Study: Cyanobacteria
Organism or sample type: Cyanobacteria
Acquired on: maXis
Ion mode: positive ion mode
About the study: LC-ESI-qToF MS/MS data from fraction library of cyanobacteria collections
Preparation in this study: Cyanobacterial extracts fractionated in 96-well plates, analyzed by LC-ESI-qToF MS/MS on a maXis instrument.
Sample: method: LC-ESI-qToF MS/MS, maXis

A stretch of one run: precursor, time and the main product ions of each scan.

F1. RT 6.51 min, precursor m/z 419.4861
102.0466 79;
121.1154 67;
149.0302 66;
193.0878 67;
207.1716 67;
216.1155 87;
250.0928 76;
293.1406 100;
323.1605 70;
388.0615 68

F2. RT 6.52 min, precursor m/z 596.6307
244.1325 100;
245.1373 24;
289.1659 20;
349.1701 91;
350.1777 24;
357.2377 33;
369.1796 49;
387.1840 21;
469.2356 42;
470.2387 29

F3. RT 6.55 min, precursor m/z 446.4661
134.0961 100;
161.0966 36;
228.1789 41;
299.2547 27;
340.2203 34;
348.2198 27;
366.1636 26;
368.1023 31;
419.1886 26;
429.2082 27

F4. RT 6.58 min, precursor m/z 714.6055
375.2495 74;
376.2521 27;
572.3163 26;
590.3259 32;
592.2999 30;
634.3191 59;
652.2424 87;
653.2521 58;
654.2425 100;
655.2479 38

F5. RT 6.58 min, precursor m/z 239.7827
132.0829 27;
139.1096 26;
151.0860 27;
162.9725 51;
167.0694 41;
178.0935 28;
203.1136 32;
204.1199 66;
218.1356 100;
225.1420 44

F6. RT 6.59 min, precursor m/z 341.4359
137.0614 83;
137.0940 57;
190.1716 65;
196.1251 59;
197.1323 59;
259.0899 72;
277.1740 100;
278.1735 59;
284.1198 71;
301.1020 58

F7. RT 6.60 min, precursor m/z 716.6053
375.2492 42;
376.2556 32;
590.3221 27;
591.3264 16;
634.3210 27;
652.2408 22;
653.2454 25;
654.2474 63;
655.2477 24;
714.2441 100

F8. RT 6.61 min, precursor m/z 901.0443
375.2497 16;
376.2534 5;
548.3308 100;
549.3317 21;
550.3306 8;
562.3438 26;
563.3485 11;
896.5779 9;
897.5856 9;
898.6020 16

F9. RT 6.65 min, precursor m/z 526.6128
200.1613 56;
201.1700 37;
205.1205 70;
210.1469 100;
228.1570 84;
328.2138 61;
348.1453 29;
399.2795 38;
497.2707 29;
524.4371 29

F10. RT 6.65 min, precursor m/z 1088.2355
268.1287 5;
512.3854 5;
548.3298 89;
548.3903 6;
549.3361 33;
550.3350 8;
562.3448 100;
563.3502 38;
563.4382 5;
564.3508 10

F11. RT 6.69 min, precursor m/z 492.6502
142.0514 35;
182.1517 70;
276.2330 52;
344.1138 40;
354.3128 62;
360.2966 49;
372.3266 57;
390.3355 84;
466.5330 37;
474.3929 100

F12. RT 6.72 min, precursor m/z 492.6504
141.0714 43;
179.0083 44;
182.1516 61;
276.2309 82;
288.9179 44;
294.2380 68;
354.3169 44;
372.3209 82;
390.3362 100;
474.3990 94

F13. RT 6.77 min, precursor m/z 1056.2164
157.1324 5;
530.3425 100;
531.3462 48;
532.3483 12;
546.3174 7;
548.3304 30;
549.3353 16;
550.3302 7;
562.3438 7;
632.2899 5

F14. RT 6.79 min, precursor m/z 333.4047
110.0673 12;
231.1304 13;
253.0371 13;
258.2885 21;
265.0486 13;
267.2365 12;
299.2023 13;
310.9520 13;
331.1923 20;
331.2206 100

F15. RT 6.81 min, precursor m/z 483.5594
109.0553 84;
228.1607 95;
256.1837 86;
359.2075 100;
359.9532 84;
435.2390 97;
437.2293 95;
481.0722 86;
481.2660 95;
482.0398 97

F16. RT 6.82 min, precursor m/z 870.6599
394.0847 14;
549.3411 10;
562.3370 14;
774.2289 100;
775.2275 51;
776.2206 67;
777.2263 29;
778.2250 9;
834.2441 13;
836.2483 11

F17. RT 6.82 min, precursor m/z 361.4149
131.0842 32;
137.1243 40;
177.0065 33;
281.1726 45;
286.3120 56;
291.2670 33;
302.2419 42;
308.2925 100;
321.6530 37;
359.2178 69

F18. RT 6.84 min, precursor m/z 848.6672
140.1066 36;
153.9948 37;
166.0308 100;
172.0050 37;
184.0403 88;
200.1269 31;
207.0330 38;
337.0264 60;
561.0612 30;
564.1781 38

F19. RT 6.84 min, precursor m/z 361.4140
127.0327 35;
192.0421 33;
226.9511 52;
281.1732 54;
286.3086 36;
308.2940 82;
313.1985 34;
326.3016 41;
344.2876 35;
359.2185 100

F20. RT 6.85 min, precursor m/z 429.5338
134.1075 66;
142.1084 59;
142.9445 100;
153.0859 62;
203.1817 63;
231.1307 66;
235.1349 60;
279.0977 60;
289.9178 64;
301.2471 62

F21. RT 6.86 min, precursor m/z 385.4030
141.1280 24;
147.0485 26;
278.2193 24;
321.1997 23;
348.2832 90;
349.2313 69;
349.2850 68;
350.2413 28;
358.6593 24;
383.1965 100

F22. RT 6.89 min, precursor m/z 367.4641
110.1049 52;
111.0800 52;
165.1972 54;
191.1385 52;
196.0675 56;
198.0598 100;
270.3101 57;
324.0785 71;
324.1186 53;
332.1499 60

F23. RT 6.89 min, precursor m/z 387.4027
105.0716 8;
141.1256 17;
162.9772 7;
293.8505 8;
349.2328 40;
350.2363 11;
351.2556 8;
369.1693 9;
385.2102 100;
385.2908 55

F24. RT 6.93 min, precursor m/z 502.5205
95.0826 63;
123.1297 67;
253.2211 67;
263.1154 70;
289.1493 69;
303.1933 100;
358.2077 66;
406.9878 64;
488.3970 71;
500.2903 66

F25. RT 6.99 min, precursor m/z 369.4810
166.0066 48;
194.0770 54;
195.0511 60;
214.9182 48;
252.2122 68;
326.6794 51;
327.2251 100;
354.1897 59;
354.3844 55;
367.2837 69

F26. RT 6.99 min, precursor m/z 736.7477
307.1433 73;
342.1866 41;
346.3065 41;
350.1793 45;
390.2228 100;
439.1960 42;
482.1992 42;
635.3317 73;
636.3373 67;
692.3567 53

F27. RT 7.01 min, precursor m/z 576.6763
306.2029 35;
348.2108 19;
400.2809 17;
428.2751 100;
429.2802 56;
430.2836 26;
460.3017 39;
461.3035 32;
544.3635 38;
574.3463 31

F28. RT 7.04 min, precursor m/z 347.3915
85.8722 64;
210.9172 76;
258.0085 68;
268.7545 68;
310.9136 71;
322.1527 69;
323.1284 74;
326.7401 100;
333.2680 77;
345.8694 66

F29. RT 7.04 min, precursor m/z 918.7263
128.0753 53;
421.1456 87;
472.2569 100;
481.1569 74;
551.1102 53;
562.3429 92;
753.7698 49;
880.2907 62;
916.2642 83;
916.4503 48

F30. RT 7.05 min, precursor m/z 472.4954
112.0805 100;
172.1248 94;
299.1935 81;
317.7608 89;
335.1450 80;
338.1385 84;
401.6743 86;
427.2273 84;
455.2958 83;
466.0906 80

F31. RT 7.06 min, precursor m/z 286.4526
113.1299 29;
125.0943 52;
138.1351 29;
219.2061 49;
237.2207 100;
252.2009 30;
269.2441 69;
270.2516 43;
284.2890 32;
284.3365 50

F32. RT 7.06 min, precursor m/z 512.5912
200.0315 31;
233.7607 30;
260.1897 31;
276.1919 38;
301.1711 30;
337.1953 39;
377.2609 31;
387.2351 30;
452.3129 100;
505.6920 33

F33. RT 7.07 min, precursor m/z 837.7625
144.0887 15;
377.2228 15;
430.9036 17;
472.2551 26;
473.2562 20;
676.2609 100;
677.2609 23;
678.2625 39;
679.2583 38;
802.4520 22

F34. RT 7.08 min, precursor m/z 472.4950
120.0646 98;
180.1388 89;
189.0867 92;
202.8302 94;
209.0145 91;
353.9388 89;
362.2106 87;
362.6728 87;
391.2237 96;
469.3183 100

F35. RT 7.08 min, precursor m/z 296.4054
95.0865 27;
102.0909 25;
125.9899 20;
131.0856 22;
142.0839 100;
145.9770 25;
226.0947 21;
235.7366 31;
254.8099 20;
279.2296 21

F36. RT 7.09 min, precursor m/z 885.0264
295.1143 54;
334.1297 56;
366.0150 57;
432.1770 56;
436.0699 59;
573.6483 56;
701.4640 61;
774.4777 80;
775.4775 100;
786.5158 67

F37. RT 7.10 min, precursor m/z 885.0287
181.1283 25;
282.1748 29;
376.2495 27;
502.2782 27;
561.3719 28;
723.5162 31;
768.5152 27;
774.4810 100;
775.4630 41;
776.4717 30

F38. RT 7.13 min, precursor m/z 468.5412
112.9565 27;
157.1001 27;
177.1099 35;
197.9686 29;
302.0939 29;
396.3606 28;
429.2104 100;
447.4363 25;
466.3315 47;
466.5315 66

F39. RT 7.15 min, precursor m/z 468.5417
117.0661 81;
136.0060 81;
143.0683 88;
183.0803 95;
199.1013 77;
220.1388 100;
232.0392 79;
373.1104 77;
399.1782 79;
404.8712 88

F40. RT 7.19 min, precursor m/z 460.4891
136.0743 59;
143.0920 55;
165.0669 53;
198.9832 59;
232.0936 53;
250.7163 59;
375.8632 61;
408.2047 53;
443.2203 86;
458.3020 100

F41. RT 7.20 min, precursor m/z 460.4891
135.0513 86;
250.1240 91;
321.9666 86;
335.1663 83;
360.7534 81;
435.2383 80;
443.2295 93;
457.2970 100;
458.2548 93;
458.7946 100

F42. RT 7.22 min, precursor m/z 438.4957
119.0834 11;
147.0785 18;
182.0697 26;
183.0546 44;
184.0619 17;
200.0809 23;
406.2470 100;
407.2497 36;
408.2492 53;
409.2495 19

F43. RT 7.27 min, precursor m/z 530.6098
133.0911 62;
190.9683 67;
334.2319 71;
442.2976 100;
465.7260 62;
473.5045 66;
481.6924 59;
484.2461 61;
488.2740 64;
527.6171 86

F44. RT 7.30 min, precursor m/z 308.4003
131.0013 59;
149.0120 83;
164.1117 100;
173.1194 50;
182.1204 70;
209.1152 31;
253.1804 37;
271.1888 54;
289.2706 33;
306.2044 33

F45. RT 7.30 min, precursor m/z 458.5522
172.9953 84;
174.0279 35;
229.0724 36;
269.2313 35;
281.1996 39;
311.2522 100;
316.2024 44;
316.2342 71;
317.2344 79;
377.1491 37

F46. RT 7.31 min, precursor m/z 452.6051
131.0006 4;
164.1127 18;
173.1182 8;
182.1216 5;
308.2462 100;
308.7469 49;
309.2492 11;
327.2185 10;
345.2286 7;
373.2283 6

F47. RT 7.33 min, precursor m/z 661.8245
253.1815 6;
271.1930 7;
327.2192 39;
328.2240 12;
345.2296 27;
373.2243 100;
374.2277 28;
375.2265 7;
376.3162 11;
391.2367 10

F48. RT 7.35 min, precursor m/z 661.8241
253.1806 9;
271.1930 14;
327.2183 42;
328.2224 11;
345.2289 26;
346.2323 6;
373.2244 100;
374.2287 21;
391.2364 7;
615.4868 8

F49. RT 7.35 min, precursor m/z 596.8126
308.2467 26;
308.7478 10;
309.2487 2;
311.2556 100;
312.2579 11;
452.3800 9;
452.8811 5

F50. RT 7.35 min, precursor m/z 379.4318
107.0080 8;
204.1729 8;
280.2269 14;
303.2064 15;
311.2552 100;
312.2543 17;
333.2360 12;
376.3143 17;
377.2191 22;
377.3201 30

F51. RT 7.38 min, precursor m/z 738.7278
234.1052 44;
264.1206 25;
305.1522 16;
311.2551 13;
316.1148 25;
383.2658 14;
399.1506 33;
447.2466 13;
527.2346 100;
528.2389 47

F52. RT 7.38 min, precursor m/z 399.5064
151.1399 58;
195.0962 57;
204.8813 58;
206.1249 57;
256.1711 80;
262.9186 67;
286.3074 58;
321.1648 63;
397.2328 100;
397.2917 82

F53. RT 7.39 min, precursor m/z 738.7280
234.1074 31;
235.1146 18;
264.1205 25;
316.1128 46;
331.1733 11;
383.2728 16;
399.1509 33;
452.3169 10;
527.2343 100;
528.2363 32

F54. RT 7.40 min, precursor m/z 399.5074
162.0945 63;
178.9868 73;
308.2458 70;
320.1771 64;
323.1354 57;
326.2691 56;
333.2274 65;
344.2529 75;
377.1757 58;
397.2403 100

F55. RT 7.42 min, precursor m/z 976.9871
262.9215 10;
306.1951 11;
372.2111 14;
383.2787 10;
470.1974 9;
522.3492 10;
623.3162 9;
835.6878 11;
974.4907 100;
974.5903 11

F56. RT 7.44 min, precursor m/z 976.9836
226.9466 12;
305.1584 10;
339.1891 9;
362.2138 9;
374.0832 9;
438.3616 9;
543.7803 9;
685.4412 12;
974.4926 100;
974.7775 9

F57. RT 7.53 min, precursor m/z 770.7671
226.9516 31;
293.2125 25;
326.8881 29;
431.1765 76;
514.2150 47;
559.2618 100;
566.8920 30;
624.2964 28;
642.3070 34;
643.2944 25

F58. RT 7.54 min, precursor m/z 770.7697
234.1049 33;
387.1529 34;
421.2566 31;
431.1774 62;
559.2621 100;
560.2661 49;
598.2597 38;
642.2988 43;
643.3030 42;
763.3995 33

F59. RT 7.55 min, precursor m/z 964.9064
350.2054 89;
421.1953 84;
433.1622 74;
482.8636 79;
556.2498 81;
750.3768 80;
763.3115 83;
903.4211 81;
938.4428 100;
962.4149 100

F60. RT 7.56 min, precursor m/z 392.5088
148.1243 41;
164.1021 46;
221.1735 66;
222.1817 47;
250.1772 47;
310.9279 43;
312.2576 47;
356.6916 46;
374.2990 100;
390.2179 56
